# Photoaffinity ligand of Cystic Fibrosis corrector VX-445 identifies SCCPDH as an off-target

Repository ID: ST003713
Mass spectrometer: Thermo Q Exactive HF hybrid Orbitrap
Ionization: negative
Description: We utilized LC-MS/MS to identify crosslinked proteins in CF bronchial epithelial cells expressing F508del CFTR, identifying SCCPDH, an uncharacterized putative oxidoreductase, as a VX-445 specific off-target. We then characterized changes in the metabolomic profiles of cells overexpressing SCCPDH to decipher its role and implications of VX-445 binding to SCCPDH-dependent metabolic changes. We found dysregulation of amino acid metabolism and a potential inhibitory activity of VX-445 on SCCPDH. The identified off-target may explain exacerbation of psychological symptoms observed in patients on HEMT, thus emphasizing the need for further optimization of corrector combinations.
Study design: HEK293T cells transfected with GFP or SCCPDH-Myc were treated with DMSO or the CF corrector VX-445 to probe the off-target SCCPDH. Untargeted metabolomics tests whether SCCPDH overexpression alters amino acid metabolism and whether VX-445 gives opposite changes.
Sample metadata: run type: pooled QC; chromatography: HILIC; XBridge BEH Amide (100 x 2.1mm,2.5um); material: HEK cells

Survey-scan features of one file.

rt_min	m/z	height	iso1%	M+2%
10.34	304.909	8.5e4	22	-
10.34	502.918	6.8e4	46	26
10.34	307.907	2.8e4	-	-
10.36	501.921	6.1e4	-	-
10.36	278.925	7.5e4	32	32
10.36	288.937	5.4e4	-	-
10.36	742.801	3.3e4	71	-
10.36	244.964	2.8e4	-	-
10.37	276.954	5.1e4	-	-
10.37	192.939	4.3e4	-	-
10.37	120.954	3.7e4	-	-
10.37	306.908	2.6e4	-	-
10.38	164.944	1.3e5	14	-
10.38	131.984	1.1e5	-	-
10.38	86.994	7.1e4	-	-
10.38	148.949	6.3e4	-	-
10.38	404.997	4.1e4	-	-
10.38	158.484	4.0e4	-	-
10.39	336.521	2.1e5	33	-
10.39	210.949	1.5e5	13	-
10.39	115.989	1.5e5	-	-
10.39	370.508	9.1e4	44	-
10.39	102.988	5.5e4	-	-
10.39	180.973	3.5e4	-	-
10.39	159.474	3.4e4	-	-
10.39	394.511	3.2e4	-	-
10.39	362.507	3.0e4	-	-
10.39	487.469	2.6e4	-	-
10.40	617.060	1.5e5	62	-
10.40	393.511	9.3e4	35	-
10.40	392.895	4.7e4	-	-
10.40	405.495	4.6e4	-	-
10.40	151.520	3.3e4	-	-
10.40	162.980	2.8e4	-	-
10.40	210.940	2.1e5	14	-
10.40	136.939	7.8e4	-	-
10.40	788.031	7.1e4	59	38
10.40	404.496	6.5e4	-	-
10.40	396.489	6.2e4	64	-
10.40	226.966	5.2e4	-	-
10.40	726.016	5.0e4	60	44
10.40	262.903	4.8e4	-	-
10.40	651.048	4.8e4	47	-
10.40	116.928	4.5e4	-	-
10.40	628.054	4.0e4	-	-
10.40	70.999	3.9e4	-	-
10.40	427.499	3.3e4	69	-
10.40	430.978	3.2e4	74	-
10.40	677.531	2.8e4	-	-
10.40	394.893	2.6e4	-	-
10.40	487.969	2.6e4	-	-
10.40	513.452	2.6e4	46	-
10.40	506.876	2.6e4	-	-
10.41	112.985	1.9e5	-	-
10.41	158.970	9.5e4	-	-
10.41	704.043	5.3e4	-	-
10.41	330.877	2.8e4	-	-
10.41	428.498	2.6e4	-	-
10.41	89.024	2.2e5	-	-
10.41	278.915	2.0e5	29	36
10.41	120.944	6.1e4	-	-
10.42	194.927	7.4e4	-	-
10.42	666.045	4.9e4	-	-
10.42	97.959	4.3e4	-	-
10.42	212.937	3.8e4	-	-
10.42	430.478	3.5e4	-	-
10.42	262.912	3.6e4	-	-
10.42	422.472	3.1e4	-	-
10.42	393.896	2.6e4	-	-
10.46	349.054	2.9e4	-	-
10.47	78.959	2.1e5	-	-
10.47	248.078	3.8e4	-	-
10.47	202.072	2.7e4	-	-
10.49	112.985	1.7e5	-	-
10.54	107.025	4.3e4	-	-
10.56	112.985	1.9e5	-	-
10.56	132.867	1.8e5	-	-
10.57	132.867	2.0e5	-	-
10.57	259.022	2.1e5	8	-
10.60	90.010	4.7e4	-	-
10.60	112.985	2.1e5	-	-
10.64	132.867	2.0e5	-	-
10.66	134.046	4.7e4	-	-
10.66	91.030	2.7e4	-	-
10.66	132.867	2.0e5	-	-
10.71	112.985	2.2e5	-	-
10.71	106.041	9.8e4	-	-
10.72	89.024	1.9e5	-	-
10.73	587.032	5.3e4	-	-
10.73	685.008	4.0e4	17	-
10.75	90.010	5.5e4	-	-
10.76	231.932	5.6e4	-	-
10.77	425.081	7.9e4	17	11
10.77	96.960	1.6e5	-	-
10.77	350.103	2.8e4	-	-
10.77	112.985	2.2e5	-	-
10.77	134.046	4.8e4	-	-
10.79	90.010	5.3e4	-	-
10.79	133.013	3.5e4	-	-
10.79	91.030	2.8e4	-	-
10.80	112.985	2.1e5	-	-
10.83	164.956	3.1e4	-	-
10.85	112.985	2.2e5	-	-
10.86	176.935	3.3e4	-	-
10.86	536.069	3.1e4	-	-
10.87	132.867	2.0e5	-	-
10.87	112.985	2.2e5	-	-
10.87	91.030	3.0e4	-	-
10.89	112.985	2.1e5	-	-
10.89	216.928	3.6e4	-	-
10.92	353.005	6.0e4	-	-
10.92	196.894	2.6e4	-	-
10.92	90.010	5.4e4	-	-
10.92	112.985	2.3e5	-	-
10.93	588.076	1.5e5	21	5
10.96	78.959	2.2e5	-	-
10.96	194.946	6.0e4	-	-
10.97	709.123	2.9e4	-	-
10.97	612.149	1.2e5	-	-
10.97	613.143	5.6e4	23	-
10.98	633.129	3.3e4	28	-
10.98	195.051	3.3e4	-	-
10.99	78.959	2.2e5	-	-
11.02	78.959	2.2e5	-	-
11.07	78.959	2.0e5	-	-
11.07	96.960	5.3e4	-	-
11.08	89.024	1.8e5	-	-
11.09	91.030	2.6e4	-	-
11.10	118.965	8.1e4	-	-
11.12	320.886	4.7e4	-	-
11.12	107.025	4.6e4	-	-
11.12	502.860	4.5e4	-	-
11.12	91.030	2.9e4	-	-
11.13	178.948	1.4e5	-	-
11.13	126.880	3.3e4	-	-
11.13	78.959	1.9e5	-	-
11.13	434.872	1.5e5	-	-
11.13	118.966	1.0e5	-	-
11.13	176.960	7.4e4	-	-
11.13	90.010	5.6e4	-	-
11.13	164.927	5.1e4	-	-
11.13	176.952	3.9e4	-	-
11.13	570.796	3.4e4	-	-
11.13	632.819	2.7e4	-	-
11.13	206.972	2.9e4	-	-
11.13	116.025	2.7e4	-	-
11.14	226.927	1.2e5	-	-
11.15	89.024	1.9e5	-	-
11.15	564.830	6.8e4	-	-
11.15	440.838	6.1e4	-	-
11.15	106.041	5.6e4	-	-
11.15	130.965	2.8e4	-	-
11.16	132.867	1.4e5	-	-
11.16	208.917	5.5e4	-	-
11.16	134.047	4.6e4	-	-
11.16	305.918	2.9e4	-	-
11.16	107.025	5.4e4	-	-
11.16	372.902	4.9e4	-	-
11.16	242.944	4.3e4	-	-
11.16	508.826	2.7e4	-	-
11.17	78.959	1.9e5	-	-
11.17	118.965	8.9e4	-	-
11.17	310.880	8.4e4	-	-
11.19	378.868	3.0e4	-	-
11.19	89.025	1.5e5	-	-
11.20	118.965	6.2e4	-	-
11.20	91.030	2.5e4	-	-
11.21	90.010	5.3e4	-	-
11.21	96.960	3.7e4	-	-
11.25	90.010	5.5e4	-	-
11.25	91.030	2.9e4	-	-
11.27	132.867	1.7e5	-	-
11.28	278.899	2.7e4	-	-
11.30	112.985	2.2e5	-	-
11.30	248.910	3.6e4	-	-
11.31	96.960	3.3e4	-	-
11.33	89.024	1.8e5	-	-
11.34	78.959	1.9e5	-	-
11.35	91.030	2.7e4	-	-
11.35	107.025	4.6e4	-	-
11.36	112.985	2.0e5	-	-
11.36	89.024	1.6e5	-	-
11.37	90.010	5.7e4	-	-
11.38	742.071	2.6e4	25	-
11.39	604.071	2.0e5	20	7
11.39	89.024	1.6e5	-	-
11.41	112.985	1.9e5	-	-
11.41	78.959	1.9e5	-	-
11.41	426.023	1.2e5	-	-
11.42	78.959	1.8e5	-	-
11.43	91.030	2.6e4	-	-
11.45	91.030	2.6e4	-	-
11.45	402.995	5.8e4	-	-
11.46	89.024	1.7e5	-	-
11.48	112.985	2.0e5	-	-
11.48	89.024	1.6e5	-	-
11.49	90.010	5.4e4	-	-
11.49	107.025	4.6e4	-	-
11.49	132.867	1.8e5	-	-
11.49	89.024	1.6e5	-	-
11.55	107.025	4.5e4	-	-
11.55	91.030	2.7e4	-	-
11.55	112.985	2.1e5	-	-
11.57	78.959	1.9e5	-	-
11.57	134.047	4.2e4	-	-
11.57	91.030	2.6e4	-	-
11.59	95.025	3.2e4	-	-
11.62	134.047	4.3e4	-	-
11.63	78.959	1.8e5	-	-
11.64	112.985	2.2e5	-	-
11.64	104.025	4.2e4	-	-
11.68	112.985	2.1e5	-	-
11.69	132.867	1.8e5	-	-
11.69	90.010	5.4e4	-	-
11.70	89.024	1.7e5	-	-
11.70	91.030	2.7e4	-	-
11.73	104.025	3.7e4	-	-
11.73	91.030	2.7e4	-	-
11.75	112.985	2.1e5	-	-
11.75	89.024	1.6e5	-	-
11.75	90.010	5.2e4	-	-
11.75	132.867	1.9e5	-	-
11.76	91.030	2.7e4	-	-
11.77	112.985	2.1e5	-	-
11.78	78.959	1.8e5	-	-
11.79	107.025	4.8e4	-	-
11.80	132.867	1.7e5	-	-
11.81	91.030	2.8e4	-	-
11.82	134.046	4.4e4	-	-
11.83	106.041	5.9e4	-	-
11.83	132.867	1.8e5	-	-
11.84	112.985	2.2e5	-	-
11.88	338.989	7.6e4	-	-
11.88	107.025	4.7e4	-	-
11.88	134.046	4.2e4	-	-
11.88	91.030	2.9e4	-	-
11.88	112.985	2.1e5	-	-
11.90	112.985	2.2e5	-	-
11.90	134.046	4.3e4	-	-
11.92	107.025	4.9e4	-	-
11.93	132.867	1.7e5	-	-
11.93	90.010	5.7e4	-	-
11.94	104.025	4.2e4	-	-
11.96	78.959	1.9e5	-	-
11.98	194.946	3.7e4	-	-
11.98	132.867	1.8e5	-	-
11.99	547.958	1.0e5	-	-
12.00	104.025	3.8e4	-	-
12.03	104.025	4.4e4	-	-
12.03	109.040	3.8e4	-	-
12.04	132.867	1.8e5	-	-
12.04	112.985	2.1e5	-	-
12.05	78.959	1.7e5	-	-
12.07	112.985	2.2e5	-	-
12.07	106.041	8.5e4	-	-
12.08	91.030	2.8e4	-	-
12.10	112.985	2.1e5	-	-
12.10	91.030	2.9e4	-	-
12.11	78.959	1.7e5	-	-
12.11	134.047	4.9e4	-	-
12.13	90.010	5.8e4	-	-
12.13	91.030	2.8e4	-	-
12.15	112.985	2.1e5	-	-
12.17	91.030	3.0e4	-	-
12.18	107.025	4.5e4	-	-
12.20	112.985	2.1e5	-	-
12.24	78.959	1.7e5	-	-
12.24	524.930	3.0e4	-	-
12.24	91.030	2.7e4	-	-
12.25	89.024	1.7e5	-	-
12.25	132.867	1.7e5	-	-
12.25	95.025	3.4e4	-	-
12.25	107.025	4.9e4	-	-
12.26	112.985	2.3e5	-	-
12.27	386.939	4.4e4	-	-
12.28	216.928	2.5e4	-	-
12.29	112.985	2.1e5	-	-
12.29	89.024	1.6e5	-	-
12.31	112.985	2.1e5	-	-
12.31	132.867	1.9e5	-	-
12.31	90.010	5.8e4	-	-
12.33	134.047	4.8e4	-	-
12.33	107.025	4.5e4	-	-
12.33	112.985	2.1e5	-	-
12.34	89.024	1.7e5	-	-
12.37	112.985	2.1e5	-	-
12.37	132.867	1.7e5	-	-
12.38	121.040	3.5e4	-	-
12.40	89.024	1.6e5	-	-
12.41	134.046	4.9e4	-	-
12.42	104.025	4.3e4	-	-
12.42	107.025	4.8e4	7	-
12.44	90.010	5.0e4	-	-
12.45	78.959	1.7e5	-	-
12.45	91.030	2.8e4	-	-
12.47	132.867	1.7e5	-	-
12.47	134.046	4.9e4	-	-
12.49	91.030	2.7e4	-	-
12.49	78.959	1.6e5	-	-
12.49	107.025	4.8e4	-	-
12.50	132.867	1.8e5	-	-
12.51	89.024	1.6e5	-	-
12.51	90.010	5.5e4	-	-
12.54	112.985	2.1e5	-	-
12.54	106.041	7.0e4	-	-
12.55	104.025	4.2e4	-	-
12.56	90.010	5.1e4	-	-
12.56	107.025	4.7e4	-	-
12.57	112.985	2.2e5	-	-
12.59	106.041	7.1e4	-	-
12.59	78.959	1.6e5	-	-
12.59	109.040	3.9e4	-	-
12.61	90.010	5.4e4	-	-
12.63	132.867	1.7e5	-	-
12.63	91.030	2.9e4	-	-
12.64	91.030	2.9e4	-	-
12.64	107.025	5.0e4	-	-
12.66	78.959	1.6e5	-	-
12.68	107.025	4.4e4	-	-
12.68	132.867	1.8e5	-	-
12.69	112.985	2.2e5	-	-
12.71	132.867	1.7e5	-	-
12.71	90.010	5.6e4	-	-
12.71	134.046	5.4e4	-	-
12.71	91.030	2.9e4	-	-
12.72	112.985	2.2e5	-	-
12.72	95.025	3.4e4	-	-
12.73	78.959	1.6e5	-	-
12.73	604.907	8.5e4	-	-
12.73	505.989	6.2e4	-	-
12.75	196.894	3.1e4	-	-
12.76	132.867	1.7e5	-	-
12.76	104.025	4.3e4	-	-
12.78	581.879	3.5e4	-	-
12.78	107.025	4.8e4	-	-
12.78	109.040	3.7e4	-	-
12.80	104.025	4.3e4	-	-
12.81	91.030	2.7e4	-	-
12.81	78.959	1.6e5	-	-
12.84	132.867	1.5e5	-	-
12.84	91.030	2.9e4	-	-
12.85	112.985	2.2e5	-	-
12.85	576.911	5.3e4	-	-
12.87	132.867	1.7e5	-	-
12.87	89.024	1.7e5	-	-
12.87	78.959	1.5e5	-	-
12.87	107.024	4.5e4	-	-
12.87	104.025	3.9e4	-	-
12.87	146.938	1.1e5	-	-
12.90	558.900	4.9e4	-	-
12.90	91.030	2.8e4	-	-
12.90	90.010	5.9e4	-	-
12.90	107.025	4.7e4	-	-
12.91	134.046	5.9e4	-	-
12.94	78.959	1.6e5	-	-
12.94	90.010	5.5e4	-	-
12.94	112.985	2.2e5	-	-
12.95	90.010	5.5e4	-	-
12.96	132.867	1.8e5	-	-
12.97	91.030	2.9e4	-	-
13.02	91.030	2.9e4	-	-
13.03	134.046	5.5e4	-	-
13.03	107.025	4.7e4	-	-
13.03	112.985	2.2e5	-	-
13.03	90.010	5.9e4	-	-
13.03	91.030	2.9e4	-	-
13.04	78.959	1.6e5	-	-
13.06	106.041	6.7e4	-	-
13.07	190.928	1.5e5	-	-
13.07	104.025	4.5e4	-	-
13.07	109.040	4.1e4	-	-
13.08	112.985	2.2e5	-	-
13.08	134.046	5.8e4	-	-
13.11	91.030	3.0e4	-	-
13.12	89.024	1.5e5	-	-
13.15	112.985	2.2e5	-	-
13.15	89.024	1.4e5	-	-
13.15	134.046	6.0e4	-	-
13.17	112.985	2.2e5	-	-
13.17	95.025	3.1e4	-	-
13.17	78.959	1.5e5	-	-
13.17	89.024	1.6e5	-	-
13.19	401.416	1.2e5	-	-
13.19	134.047	5.9e4	-	-
13.19	112.985	2.1e5	-	-
13.19	90.010	5.6e4	-	-
13.20	401.917	2.8e4	36	-
13.21	104.025	4.2e4	-	-
13.21	132.867	1.7e5	-	-
13.21	90.010	5.7e4	-	-
13.22	91.030	2.9e4	-	-
13.22	89.024	1.5e5	-	-
13.22	109.040	3.4e4	-	-
13.25	91.030	2.7e4	-	-
13.25	112.985	2.2e5	-	-
13.25	106.041	6.0e4	-	-
13.26	89.024	1.6e5	-	-
13.27	109.040	3.9e4	-	-
13.29	78.959	1.5e5	-	-
13.30	107.025	4.8e4	-	-
